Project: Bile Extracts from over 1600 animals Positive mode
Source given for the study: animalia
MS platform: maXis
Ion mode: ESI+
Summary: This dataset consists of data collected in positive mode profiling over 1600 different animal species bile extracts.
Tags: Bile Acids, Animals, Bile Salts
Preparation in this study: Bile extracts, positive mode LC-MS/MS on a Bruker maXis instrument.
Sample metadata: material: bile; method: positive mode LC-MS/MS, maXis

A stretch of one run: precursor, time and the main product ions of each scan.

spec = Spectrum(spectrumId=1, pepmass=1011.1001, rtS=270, mz_values=[999.6078, 523.2908, 522.2852, 504.2758, 500.3042, 483.2949, 482.2920, 466.2799, 465.2856, 464.2825], intensity_values=[6, 13, 48, 7, 18, 10, 38, 8, 28, 100])

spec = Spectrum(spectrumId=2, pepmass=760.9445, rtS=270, mz_values=[523.2897, 522.2842, 505.2762, 504.2728, 487.2676, 486.2632, 482.2936, 466.2817, 465.2830, 464.2810], intensity_values=[15, 40, 6, 21, 7, 18, 14, 10, 27, 100])

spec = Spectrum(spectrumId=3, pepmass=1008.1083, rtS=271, mz_values=[999.6098, 523.2890, 522.2841, 500.3042, 483.3001, 482.2916, 467.2807, 466.2767, 465.2832, 464.2809], intensity_values=[9, 14, 52, 21, 14, 43, 11, 16, 36, 100])

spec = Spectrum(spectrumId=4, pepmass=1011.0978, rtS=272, mz_values=[999.6035, 523.2899, 522.2854, 504.2681, 500.3033, 483.2986, 482.2929, 466.2819, 465.2871, 464.2811], intensity_values=[7, 11, 46, 5, 17, 14, 43, 9, 29, 100])

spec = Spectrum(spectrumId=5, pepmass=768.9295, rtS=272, mz_values=[522.2806, 504.2736, 482.2907, 466.2791, 465.2864, 464.2817, 339.2622], intensity_values=[11, 6, 9, 10, 29, 100, 4])

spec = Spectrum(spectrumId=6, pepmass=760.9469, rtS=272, mz_values=[523.2880, 522.2873, 505.2770, 504.2770, 487.2613, 486.2596, 482.2918, 466.2837, 465.2840, 464.2837], intensity_values=[16, 38, 6, 17, 6, 17, 15, 7, 29, 100])

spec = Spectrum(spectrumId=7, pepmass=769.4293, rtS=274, mz_values=[523.2836, 522.2871, 504.2745, 502.2256, 482.2867, 466.2841, 465.2862, 464.2814, 339.2664], intensity_values=[5, 16, 5, 5, 10, 10, 33, 100, 8])

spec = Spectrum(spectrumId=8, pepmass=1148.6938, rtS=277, mz_values=[483.2992, 482.2915, 466.2838, 465.2841, 464.2820], intensity_values=[5, 19, 10, 29, 100])

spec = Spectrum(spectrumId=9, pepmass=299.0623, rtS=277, mz_values=[299.0623, 285.0278, 284.0662, 284.0425, 283.0314, 281.0473, 266.9995, 256.0741, 243.1048, 225.0374], intensity_values=[100, 12, 21, 18, 39, 11, 15, 6, 6, 9])

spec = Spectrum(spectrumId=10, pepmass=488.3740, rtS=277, mz_values=[488.3687, 470.3594, 452.3445, 219.1387, 216.1859, 213.1623, 201.1637, 175.1172, 159.1175, 145.1051], intensity_values=[100, 16, 21, 11, 18, 15, 13, 12, 14, 21])

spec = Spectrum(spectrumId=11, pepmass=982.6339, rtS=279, mz_values=[488.3721, 482.2955, 479.2670, 478.2660, 466.2813, 465.2829, 464.2831, 464.1911], intensity_values=[5, 15, 5, 4, 10, 28, 100, 5])

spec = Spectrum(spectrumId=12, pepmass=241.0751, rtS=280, mz_values=[227.0271, 226.0471, 225.0420, 207.0354, 199.1512, 133.1079, 126.0216, 119.0937, 108.0108, 105.0743], intensity_values=[32, 18, 100, 9, 10, 9, 17, 10, 7, 11])

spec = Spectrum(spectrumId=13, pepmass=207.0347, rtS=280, mz_values=[196.9827, 192.9980, 192.0020, 191.0054, 186.9942, 171.0192, 169.0365, 163.0436, 149.0212, 119.0030], intensity_values=[21, 31, 43, 95, 21, 62, 100, 66, 54, 20])

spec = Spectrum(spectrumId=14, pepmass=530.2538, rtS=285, mz_values=[417.3376, 399.3231, 381.3147, 253.1924, 187.1503, 184.0739, 175.1523, 145.1036, 145.0646, 114.0711], intensity_values=[18, 100, 95, 20, 22, 26, 18, 23, 32, 21])

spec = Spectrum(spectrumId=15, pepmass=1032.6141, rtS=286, mz_values=[522.2847, 500.3009, 483.2928, 482.2935, 466.2875, 465.2856, 464.2812, 399.3251], intensity_values=[4, 6, 5, 16, 7, 30, 100, 5])

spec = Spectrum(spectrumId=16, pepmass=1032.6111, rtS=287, mz_values=[500.3033, 483.3007, 482.2932, 466.2827, 465.2848, 464.2812, 417.3344, 399.3242], intensity_values=[5, 5, 18, 9, 35, 100, 5, 5])

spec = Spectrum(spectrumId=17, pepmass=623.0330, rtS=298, mz_values=[623.0331, 558.0170, 540.0059, 477.9883, 475.9944, 455.9843, 415.9720, 413.9779, 393.9731, 331.9553], intensity_values=[91, 35, 100, 39, 22, 18, 13, 14, 24, 13])

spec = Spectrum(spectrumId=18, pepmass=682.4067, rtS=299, mz_values=[682.4062, 508.3838, 507.3754, 506.3733], intensity_values=[91, 6, 34, 100])

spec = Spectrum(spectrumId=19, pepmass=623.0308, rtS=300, mz_values=[623.0312, 558.0215, 541.0132, 540.0060, 477.9894, 475.9932, 455.9848, 415.9727, 413.9778, 393.9709], intensity_values=[96, 32, 15, 100, 41, 29, 20, 13, 16, 25])

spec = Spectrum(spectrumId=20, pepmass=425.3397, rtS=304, mz_values=[203.1786, 201.1667, 189.1637, 177.1627, 175.1478, 163.1497, 161.1359, 147.1212, 119.0879, 107.0887], intensity_values=[49, 20, 100, 26, 22, 27, 30, 31, 28, 19])

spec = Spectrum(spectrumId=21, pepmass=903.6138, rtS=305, mz_values=[464.2678, 463.2692, 462.2656, 382.2024, 356.2927, 337.2526, 319.2429, 199.1497, 126.0249], intensity_values=[9, 31, 100, 7, 6, 12, 4, 5, 5])

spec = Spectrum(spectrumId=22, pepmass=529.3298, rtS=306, mz_values=[463.2697, 462.2660, 337.2525, 319.2408, 213.1650, 208.0641, 199.1501, 161.1352, 159.1211, 126.0254], intensity_values=[32, 100, 40, 16, 16, 22, 32, 23, 15, 26])

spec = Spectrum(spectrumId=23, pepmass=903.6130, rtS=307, mz_values=[464.2714, 463.2696, 462.2664, 382.1982, 356.2929, 337.2518, 199.1509, 161.1345, 126.0228], intensity_values=[7, 28, 100, 5, 9, 12, 7, 6, 5])

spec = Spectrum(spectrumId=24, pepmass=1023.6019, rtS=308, mz_values=[522.2952, 465.2794, 464.2788, 463.2704, 462.2663, 461.2607, 460.2545, 382.2033, 337.2517, 126.0242], intensity_values=[5, 7, 36, 30, 100, 4, 6, 5, 13, 5])

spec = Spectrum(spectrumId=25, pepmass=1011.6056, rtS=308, mz_values=[482.2943, 466.2861, 465.2873, 464.2812, 463.2692, 462.2629], intensity_values=[15, 8, 30, 100, 10, 32])

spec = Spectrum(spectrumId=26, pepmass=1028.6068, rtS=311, mz_values=[482.2957, 466.2771, 465.2852, 464.2811, 463.2662, 462.2628, 415.3260], intensity_values=[11, 10, 35, 100, 5, 17, 5])

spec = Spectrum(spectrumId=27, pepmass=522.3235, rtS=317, mz_values=[520.3148, 486.2604, 465.2880, 215.1806, 201.1653, 189.1670, 187.1507, 161.1344, 159.1219, 148.0065], intensity_values=[77, 56, 55, 65, 100, 55, 56, 70, 67, 82])

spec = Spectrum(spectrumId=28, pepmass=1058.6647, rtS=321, mz_values=[524.3406, 508.3318, 507.3333, 506.3283, 504.3156, 459.3415, 441.3322], intensity_values=[9, 9, 34, 100, 11, 4, 9])

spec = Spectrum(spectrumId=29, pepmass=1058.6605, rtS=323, mz_values=[524.3409, 508.3306, 507.3332, 506.3286, 504.3132, 459.3461, 442.3347, 441.3325], intensity_values=[11, 11, 32, 100, 12, 6, 4, 8])

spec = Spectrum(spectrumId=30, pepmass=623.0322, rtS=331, mz_values=[623.0334, 558.0170, 540.0035, 477.9875, 475.9977, 455.9869, 415.9702, 413.9747, 393.9685, 184.0738], intensity_values=[100, 32, 89, 44, 26, 19, 13, 14, 25, 13])

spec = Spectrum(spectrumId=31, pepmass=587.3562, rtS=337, mz_values=[587.3559, 412.3288, 411.3228, 393.3110, 255.1755, 244.1805, 243.1736, 217.1603, 203.1442, 189.1274], intensity_values=[100, 6, 18, 4, 9, 4, 22, 8, 24, 5])

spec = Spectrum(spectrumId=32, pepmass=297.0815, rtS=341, mz_values=[285.0312, 284.0300, 283.0321, 281.0490, 268.9929, 268.0021, 267.0006, 265.0233, 227.0327, 225.0452], intensity_values=[17, 26, 100, 13, 9, 11, 76, 24, 8, 43])

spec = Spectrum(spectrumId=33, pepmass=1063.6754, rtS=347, mz_values=[568.3370, 566.3212, 545.3412, 544.3342, 542.3120, 521.3354, 520.3406, 496.3416, 184.0741, 104.1104], intensity_values=[42, 16, 19, 63, 11, 26, 86, 17, 100, 29])

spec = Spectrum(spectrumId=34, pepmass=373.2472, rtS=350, mz_values=[324.1879, 306.1792, 268.1597, 251.1596, 250.1560, 185.0811, 184.0753, 125.0028], intensity_values=[14, 5, 5, 9, 46, 5, 100, 8])

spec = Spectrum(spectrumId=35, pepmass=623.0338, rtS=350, mz_values=[623.0333, 558.0164, 541.0164, 540.0052, 477.9907, 475.9910, 455.9889, 413.9718, 393.9711, 184.0754], intensity_values=[97, 35, 12, 100, 41, 27, 22, 18, 19, 32])

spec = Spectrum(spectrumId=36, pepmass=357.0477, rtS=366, mz_values=[344.9940, 344.0001, 342.9964, 342.9528, 341.0177, 327.0806, 325.9863, 324.9811, 285.0118, 184.0746], intensity_values=[15, 40, 100, 15, 9, 11, 9, 17, 16, 13])

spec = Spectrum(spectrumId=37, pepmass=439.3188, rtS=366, mz_values=[327.0688, 191.1469, 187.1526, 184.0739, 177.1564, 175.1482, 131.0868, 109.1049, 107.0887, 99.0487], intensity_values=[12, 12, 16, 100, 12, 12, 11, 14, 14, 28])

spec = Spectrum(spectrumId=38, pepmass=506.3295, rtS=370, mz_values=[504.3245, 418.9948, 337.2711, 263.2382, 184.0740, 173.0202, 155.0111, 125.0008, 104.1115, 98.9897], intensity_values=[14, 11, 63, 5, 100, 5, 8, 7, 29, 10])

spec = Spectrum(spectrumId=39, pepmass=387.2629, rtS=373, mz_values=[385.3113, 327.0777, 324.1897, 306.1804, 251.1544, 250.1551, 215.1834, 184.0753, 175.1511, 161.1352], intensity_values=[15, 8, 13, 7, 6, 44, 7, 100, 7, 9])

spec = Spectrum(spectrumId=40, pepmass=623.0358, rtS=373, mz_values=[623.0332, 558.0169, 540.0040, 477.9871, 475.9942, 455.9868, 413.9776, 393.9701, 331.9554, 184.0755], intensity_values=[96, 26, 100, 30, 26, 20, 16, 21, 12, 36])

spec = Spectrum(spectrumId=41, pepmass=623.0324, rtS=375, mz_values=[623.0314, 558.0153, 540.0081, 477.9893, 475.9949, 455.9870, 415.9736, 413.9811, 393.9708, 184.0747], intensity_values=[100, 36, 86, 40, 22, 19, 17, 15, 21, 90])

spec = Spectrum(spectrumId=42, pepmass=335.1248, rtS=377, mz_values=[333.3208, 308.3004, 294.2798, 266.2717, 190.9655, 140.0825, 139.0743, 126.0668, 123.1194, 105.0638], intensity_values=[27, 41, 25, 35, 24, 41, 100, 85, 23, 21])

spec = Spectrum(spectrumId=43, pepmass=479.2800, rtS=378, mz_values=[382.3196, 381.3142, 341.3019, 308.2948, 245.2281, 189.1668, 184.0730, 175.1152, 161.1356, 149.1350], intensity_values=[33, 100, 51, 15, 18, 14, 19, 14, 14, 9])

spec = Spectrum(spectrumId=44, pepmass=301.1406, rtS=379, mz_values=[299.0620, 285.0280, 284.0292, 283.0306, 281.0490, 268.0032, 266.9988, 228.9825, 190.9651, 184.0739], intensity_values=[100, 17, 26, 67, 14, 9, 26, 16, 21, 9])

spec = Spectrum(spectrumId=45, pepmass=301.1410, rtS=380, mz_values=[299.0621, 285.0233, 284.0256, 283.0304, 281.0475, 266.9983, 228.9793, 190.9637, 172.9565, 136.9342], intensity_values=[100, 18, 15, 54, 16, 25, 43, 66, 19, 14])

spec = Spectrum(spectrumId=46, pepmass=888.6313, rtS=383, mz_values=[483.3275, 482.3215, 465.3147, 464.3137, 421.2686, 342.3073, 341.3039, 310.3087, 216.0624, 184.0753], intensity_values=[13, 55, 4, 20, 8, 22, 100, 6, 6, 7])

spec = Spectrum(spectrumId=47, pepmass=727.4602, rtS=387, mz_values=[727.4600, 341.2889, 319.2172, 247.2065, 185.0780, 184.0751], intensity_values=[100, 1, 2, 1, 2, 19])

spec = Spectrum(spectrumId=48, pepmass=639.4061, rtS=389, mz_values=[639.4070, 637.4575, 637.4128, 637.0977, 534.9659, 185.0751, 184.0750, 184.0321, 167.0591], intensity_values=[100, 1, 1, 3, 1, 2, 25, 1, 1])

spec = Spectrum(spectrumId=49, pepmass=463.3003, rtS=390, mz_values=[463.3002, 364.3321, 337.1664, 215.1818, 201.1667, 185.0808, 184.0753, 159.1202, 125.0047, 114.0672], intensity_values=[100, 2, 3, 3, 4, 2, 28, 2, 3, 2])

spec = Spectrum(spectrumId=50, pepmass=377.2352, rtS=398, mz_values=[375.2588, 346.3040, 336.2975, 209.0397, 184.0746, 123.1231, 119.0197, 112.0865, 105.0047, 104.9888], intensity_values=[11, 6, 5, 8, 7, 8, 100, 26, 56, 14])

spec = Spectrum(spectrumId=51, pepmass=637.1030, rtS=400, mz_values=[637.1043, 185.0787, 184.0747], intensity_values=[37, 6, 100])

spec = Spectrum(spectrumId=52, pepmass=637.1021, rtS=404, mz_values=[637.0984, 497.3833, 184.0754, 184.0319, 175.1020], intensity_values=[51, 7, 100, 5, 7])

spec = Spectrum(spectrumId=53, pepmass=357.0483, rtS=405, mz_values=[345.9966, 344.9918, 344.9601, 343.9954, 342.9956, 341.0124, 325.9834, 324.9885, 285.0141, 184.0742], intensity_values=[5, 21, 9, 36, 100, 12, 6, 15, 15, 7])

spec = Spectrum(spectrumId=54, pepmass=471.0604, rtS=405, mz_values=[469.3170, 346.9733, 344.9798, 247.1666, 187.1455, 184.0757, 177.1662, 173.1329, 161.1316, 145.1041], intensity_values=[6, 11, 15, 8, 10, 100, 6, 6, 7, 6])

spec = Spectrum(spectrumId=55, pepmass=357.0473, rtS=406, mz_values=[344.9843, 343.9981, 342.9951, 341.0205, 324.9849, 303.0276, 285.0102, 245.2230, 109.1051, 95.0900], intensity_values=[22, 47, 100, 14, 29, 11, 16, 12, 15, 17])

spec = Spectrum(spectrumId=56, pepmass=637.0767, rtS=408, mz_values=[637.0730, 635.4192, 552.9842, 534.9575, 534.9116, 231.1250, 185.0806, 184.0745, 167.0556, 165.0937], intensity_values=[62, 4, 7, 8, 5, 4, 13, 100, 8, 20])

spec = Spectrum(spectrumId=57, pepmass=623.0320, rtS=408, mz_values=[623.0324, 558.0146, 541.0085, 540.0089, 477.9906, 475.9798, 455.9910, 393.9710, 184.0756, 165.0934], intensity_values=[73, 27, 12, 80, 32, 14, 20, 22, 100, 67])

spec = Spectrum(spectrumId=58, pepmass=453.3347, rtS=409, mz_values=[231.1407, 217.1598, 203.1798, 203.1460, 199.1503, 184.0751, 175.1503, 173.1346, 145.1044, 109.1065], intensity_values=[43, 49, 42, 50, 57, 100, 60, 54, 40, 39])

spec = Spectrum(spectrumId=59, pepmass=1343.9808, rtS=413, mz_values=[905.6552, 904.6502, 903.6469, 481.3279, 465.3250, 464.3205, 463.3168], intensity_values=[4, 13, 21, 5, 5, 30, 100])

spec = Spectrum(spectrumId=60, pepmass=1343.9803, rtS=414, mz_values=[904.6526, 903.6502, 504.3432, 481.3281, 465.3299, 464.3197, 463.3163], intensity_values=[9, 13, 5, 5, 5, 28, 100])
